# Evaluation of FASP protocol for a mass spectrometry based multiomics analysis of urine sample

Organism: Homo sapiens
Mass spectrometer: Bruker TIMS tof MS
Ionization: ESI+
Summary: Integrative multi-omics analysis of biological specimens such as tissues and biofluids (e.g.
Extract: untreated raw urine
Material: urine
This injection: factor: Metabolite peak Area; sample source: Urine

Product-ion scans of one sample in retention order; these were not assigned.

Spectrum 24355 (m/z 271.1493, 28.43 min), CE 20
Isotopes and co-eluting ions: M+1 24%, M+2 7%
intense (above 50% of base peak) | 134.890
moderate (10-50%) | 259.927 / 205.786 / 197.960 / 182.165 / 173.990 / 59.082

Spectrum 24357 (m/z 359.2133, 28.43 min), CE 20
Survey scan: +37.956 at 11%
intense (above 50% of base peak) | 252.888 / 208.875 / 166.929 / 71.085 / 61.038
moderate (10-50%) | 344.852 / 339.827 / 269.206 / 212.242 / 195.774 / 183.966 / 72.936 / 47.945

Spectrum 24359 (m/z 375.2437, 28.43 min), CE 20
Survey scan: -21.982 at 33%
intense (above 50% of base peak) | 375.243
moderate (10-50%) | 56.050
faint (below 10%) | 365.105 / 327.790 / 305.855 / 240.143 / 185.952 / 154.064 / 116.129 / 86.028 / 74.951

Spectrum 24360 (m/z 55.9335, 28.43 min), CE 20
intense (above 50% of base peak) | 55.934
moderate (10-50%) | 49.669 / 42.373

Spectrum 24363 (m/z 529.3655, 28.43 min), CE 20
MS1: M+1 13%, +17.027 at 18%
intense (above 50% of base peak) | 409.057 / 389.784 / 45.033
moderate (10-50%) | 520.185 / 516.371 / 511.162 / 503.071 / 453.551 / 439.440 / 408.818 / 380.766 / 377.709 / 357.666 / 356.412 / 294.948 / 291.229 / 285.093 / 178.039 / 127.980 / 120.134 / 69.004 / 61.965 / 51.055

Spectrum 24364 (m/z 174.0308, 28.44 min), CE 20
intense (above 50% of base peak) | 164.660 / 163.617 / 129.516 / 114.900 / 114.469 / 111.940 / 111.120 / 69.351 / 68.549 / 65.508 / 50.342 / 41.682

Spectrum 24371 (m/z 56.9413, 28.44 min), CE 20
intense (above 50% of base peak) | 49.341

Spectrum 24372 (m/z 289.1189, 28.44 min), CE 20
intense (above 50% of base peak) | 177.124 / 43.054
moderate (10-50%) | 241.777 / 240.128 / 203.847 / 202.230 / 163.121 / 163.103 / 130.078 / 125.114 / 55.905

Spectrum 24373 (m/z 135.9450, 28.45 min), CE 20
intense (above 50% of base peak) | 133.013 / 97.471 / 84.671 / 63.810 / 42.898

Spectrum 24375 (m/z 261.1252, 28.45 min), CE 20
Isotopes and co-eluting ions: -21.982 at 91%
intense (above 50% of base peak) | 261.128 / 176.967 / 90.944
moderate (10-50%) | 194.987 / 139.964 / 55.932
faint (below 10%) | 234.754 / 228.190 / 218.908 / 124.977 / 95.026 / 91.862

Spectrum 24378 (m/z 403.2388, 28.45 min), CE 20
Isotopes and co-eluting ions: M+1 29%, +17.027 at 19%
intense (above 50% of base peak) | 403.237 / 265.857
moderate (10-50%) | 330.273 / 302.964 / 260.028 / 235.902 / 234.068 / 222.959 / 217.033 / 203.978 / 183.947 / 166.132 / 149.831 / 120.900 / 68.056

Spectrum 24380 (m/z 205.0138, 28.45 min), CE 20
intense (above 50% of base peak) | 191.801 / 188.684 / 186.896 / 166.472 / 154.441 / 153.470 / 144.506 / 138.277 / 130.360 / 111.515 / 110.473 / 107.776 / 97.570 / 94.287 / 91.667 / 89.789 / 87.396 / 87.196 / 56.918

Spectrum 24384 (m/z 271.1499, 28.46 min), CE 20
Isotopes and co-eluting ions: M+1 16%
intense (above 50% of base peak) | 113.960 / 46.038 / 45.033
moderate (10-50%) | 255.249 / 253.736 / 221.104 / 211.147 / 198.925 / 172.087 / 109.062 / 91.052 / 74.065 / 72.909 / 56.961

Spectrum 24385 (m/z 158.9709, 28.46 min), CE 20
intense (above 50% of base peak) | 56.940 / 55.934
moderate (10-50%) | 56.965 / 55.945
faint (below 10%) | 140.959 / 125.130 / 110.076 / 102.020 / 88.056 / 78.081 / 75.935

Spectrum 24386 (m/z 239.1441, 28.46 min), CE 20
intense (above 50% of base peak) | 197.025 / 61.041 / 45.033 / 41.046
moderate (10-50%) | 226.243 / 218.313 / 207.236 / 188.494 / 183.964 / 172.025 / 172.008 / 124.405 / 84.612 / 78.526 / 71.042

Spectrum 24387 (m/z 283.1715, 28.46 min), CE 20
intense (above 50% of base peak) | 45.034
moderate (10-50%) | 261.261 / 245.083 / 239.787 / 212.196 / 186.217 / 118.102 / 111.954 / 101.972 / 56.942

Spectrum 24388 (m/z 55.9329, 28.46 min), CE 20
intense (above 50% of base peak) | 55.934
faint (below 10%) | 49.189 / 42.683 / 42.550

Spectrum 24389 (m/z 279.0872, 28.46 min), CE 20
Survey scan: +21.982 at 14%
intense (above 50% of base peak) | 201.045 / 158.972 / 149.009 / 121.103 / 118.973 / 117.932 / 107.949 / 100.928 / 72.936 / 56.940
moderate (10-50%) | 275.181 / 273.094 / 271.766 / 268.315 / 236.985 / 218.834 / 201.065 / 179.015 / 178.996 / 177.965 / 176.981 / 160.960 / 151.195 / 146.944 / 118.924 / 112.967 / 74.952

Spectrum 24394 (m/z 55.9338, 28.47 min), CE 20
intense (above 50% of base peak) | 55.934

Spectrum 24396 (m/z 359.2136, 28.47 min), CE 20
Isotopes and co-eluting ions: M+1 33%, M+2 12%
intense (above 50% of base peak) | 359.212 / 321.881 / 58.073 / 53.038
moderate (10-50%) | 337.767 / 310.800 / 273.993 / 271.165 / 242.923 / 215.868 / 199.917 / 176.186 / 137.150 / 118.133 / 62.983

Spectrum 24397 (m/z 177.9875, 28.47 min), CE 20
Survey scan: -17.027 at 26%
intense (above 50% of base peak) | 167.305 / 158.778 / 142.794 / 135.887 / 131.659 / 123.129 / 111.525 / 109.835 / 100.789 / 96.558 / 76.798 / 75.293 / 73.582 / 63.717 / 58.201 / 52.827 / 47.827

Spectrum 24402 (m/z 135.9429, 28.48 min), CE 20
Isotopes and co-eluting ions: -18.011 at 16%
intense (above 50% of base peak) | 133.365 / 131.412 / 125.389 / 124.472 / 119.858 / 119.638 / 116.309 / 89.042 / 65.142 / 58.302 / 54.799 / 50.704

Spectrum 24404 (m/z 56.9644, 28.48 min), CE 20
intense (above 50% of base peak) | 54.441 / 51.592 / 41.850

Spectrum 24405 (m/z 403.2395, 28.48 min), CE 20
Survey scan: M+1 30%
intense (above 50% of base peak) | 57.069 / 44.012
moderate (10-50%) | 395.786 / 330.282 / 248.733 / 218.983 / 117.099

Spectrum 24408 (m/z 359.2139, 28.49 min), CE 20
intense (above 50% of base peak) | 359.214
moderate (10-50%) | 354.421 / 277.140 / 269.289 / 236.772 / 200.985 / 164.826 / 60.911 / 56.044 / 48.995

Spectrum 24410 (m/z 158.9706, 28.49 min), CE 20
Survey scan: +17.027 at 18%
intense (above 50% of base peak) | 56.945 / 55.944 / 55.933
moderate (10-50%) | 133.974 / 130.075 / 111.957 / 95.004 / 71.006

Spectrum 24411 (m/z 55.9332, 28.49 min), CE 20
intense (above 50% of base peak) | 55.934
faint (below 10%) | 43.218 / 42.209

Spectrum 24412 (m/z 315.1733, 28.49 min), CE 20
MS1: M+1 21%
intense (above 50% of base peak) | 235.994 / 188.938 / 55.932 / 55.055
moderate (10-50%) | 240.162 / 222.978 / 181.038 / 180.835 / 123.021 / 109.978

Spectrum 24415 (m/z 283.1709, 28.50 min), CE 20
intense (above 50% of base peak) | 226.215 / 223.238 / 73.027 / 55.054 / 45.033 / 41.038
moderate (10-50%) | 186.005 / 143.879 / 133.085 / 89.059 / 57.070 / 43.052 / 40.026
faint (below 10%) | 152.851 / 126.258 / 117.758 / 116.112 / 99.897 / 87.102 / 80.049 / 74.022 / 68.111 / 62.151

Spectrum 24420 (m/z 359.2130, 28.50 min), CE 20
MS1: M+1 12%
intense (above 50% of base peak) | 116.946
moderate (10-50%) | 359.210 / 250.939 / 208.960 / 201.039 / 196.238 / 175.053 / 169.870 / 93.076 / 75.905

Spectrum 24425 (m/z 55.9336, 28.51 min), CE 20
intense (above 50% of base peak) | 55.933

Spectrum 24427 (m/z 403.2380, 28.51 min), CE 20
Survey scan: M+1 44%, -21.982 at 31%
intense (above 50% of base peak) | 403.240 / 330.916 / 297.895 / 244.139
moderate (10-50%) | 389.436 / 334.287 / 317.360 / 294.079 / 252.851 / 182.126 / 126.840 / 104.923 / 93.859

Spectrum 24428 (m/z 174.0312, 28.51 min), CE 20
intense (above 50% of base peak) | 55.934
moderate (10-50%) | 168.347 / 152.986 / 152.351 / 124.458 / 112.523 / 85.851 / 81.501 / 65.735

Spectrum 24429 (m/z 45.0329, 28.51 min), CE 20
intense (above 50% of base peak) | 40.583

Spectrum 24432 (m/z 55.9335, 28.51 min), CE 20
intense (above 50% of base peak) | 55.934
moderate (10-50%) | 53.840 / 47.452

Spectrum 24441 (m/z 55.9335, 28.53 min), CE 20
intense (above 50% of base peak) | 55.934
moderate (10-50%) | 52.172

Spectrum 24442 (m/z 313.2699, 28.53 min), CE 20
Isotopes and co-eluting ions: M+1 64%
intense (above 50% of base peak) | 257.147 / 172.857
moderate (10-50%) | 245.103 / 222.903 / 158.840 / 71.085 / 70.013 / 53.000

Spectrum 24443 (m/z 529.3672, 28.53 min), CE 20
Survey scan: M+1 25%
intense (above 50% of base peak) | 462.864 / 385.162 / 372.989
moderate (10-50%) | 520.874 / 459.223 / 407.827 / 406.952 / 376.845 / 368.751 / 325.707 / 282.044 / 251.996 / 122.001 / 116.035 / 67.974

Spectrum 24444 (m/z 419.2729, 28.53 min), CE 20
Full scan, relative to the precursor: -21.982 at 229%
intense (above 50% of base peak) | 359.213 / 312.293 / 284.888
moderate (10-50%) | 410.265 / 396.149 / 388.813 / 383.421 / 379.975 / 353.410 / 346.723 / 313.800 / 309.665 / 282.271 / 153.007 / 136.994 / 105.917

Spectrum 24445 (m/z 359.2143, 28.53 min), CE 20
intense (above 50% of base peak) | 57.070
moderate (10-50%) | 359.211 / 301.069 / 81.069
faint (below 10%) | 279.873 / 190.975 / 182.993 / 175.207 / 174.976 / 166.105 / 101.855

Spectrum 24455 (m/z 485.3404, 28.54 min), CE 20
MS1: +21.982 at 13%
intense (above 50% of base peak) | 426.867 / 133.084 / 45.033
moderate (10-50%) | 475.552 / 474.703 / 445.182 / 364.145 / 353.404 / 347.795 / 333.684 / 298.147 / 269.800 / 259.780 / 257.132 / 166.136 / 165.177 / 140.083 / 83.041

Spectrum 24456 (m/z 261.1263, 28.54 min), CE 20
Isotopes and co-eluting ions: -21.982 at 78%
intense (above 50% of base peak) | 261.127 / 183.978 / 115.970
moderate (10-50%) | 257.858 / 243.852 / 227.986 / 224.827 / 219.171 / 213.211 / 159.903 / 145.917 / 140.083 / 127.109 / 103.892

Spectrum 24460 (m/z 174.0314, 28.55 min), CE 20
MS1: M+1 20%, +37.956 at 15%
intense (above 50% of base peak) | 150.694 / 139.717 / 130.381 / 122.112 / 85.128 / 46.966 / 44.086

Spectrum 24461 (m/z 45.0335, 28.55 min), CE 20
intense (above 50% of base peak) | 43.792

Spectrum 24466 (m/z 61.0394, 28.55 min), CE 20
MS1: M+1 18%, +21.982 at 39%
intense (above 50% of base peak) | 44.979
moderate (10-50%) | 48.904 / 46.947 / 43.214

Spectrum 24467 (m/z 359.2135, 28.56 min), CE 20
intense (above 50% of base peak) | 180.979 / 148.919 / 97.930 / 61.037
moderate (10-50%) | 335.023 / 324.176 / 312.115 / 308.853 / 256.789 / 236.786 / 168.217 / 122.062 / 121.939 / 119.034 / 98.034

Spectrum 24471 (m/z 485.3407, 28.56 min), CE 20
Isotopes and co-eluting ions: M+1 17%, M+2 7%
intense (above 50% of base peak) | 359.204 / 247.199 / 92.056 / 43.053
moderate (10-50%) | 460.888 / 389.449 / 335.259 / 305.382 / 297.366 / 293.050 / 247.154 / 239.157 / 235.952 / 224.205 / 221.951 / 220.768 / 205.228 / 192.195 / 81.017 / 61.965 / 61.896

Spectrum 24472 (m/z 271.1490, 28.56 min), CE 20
intense (above 50% of base peak) | 165.901 / 152.900 / 57.069
moderate (10-50%) | 250.287 / 239.875 / 184.783 / 146.099 / 140.104 / 55.943

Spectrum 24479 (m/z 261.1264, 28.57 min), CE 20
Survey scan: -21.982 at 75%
intense (above 50% of base peak) | 216.987 / 207.986 / 67.054 / 56.963
moderate (10-50%) | 261.129 / 212.890 / 165.064 / 117.101

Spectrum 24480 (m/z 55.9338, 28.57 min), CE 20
intense (above 50% of base peak) | 55.934
faint (below 10%) | 52.913 / 50.121 / 40.559

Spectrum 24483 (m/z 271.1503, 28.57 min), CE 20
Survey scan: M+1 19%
intense (above 50% of base peak) | 176.913 / 53.037
moderate (10-50%) | 138.939 / 57.070
faint (below 10%) | 138.093 / 124.890 / 101.969 / 95.081
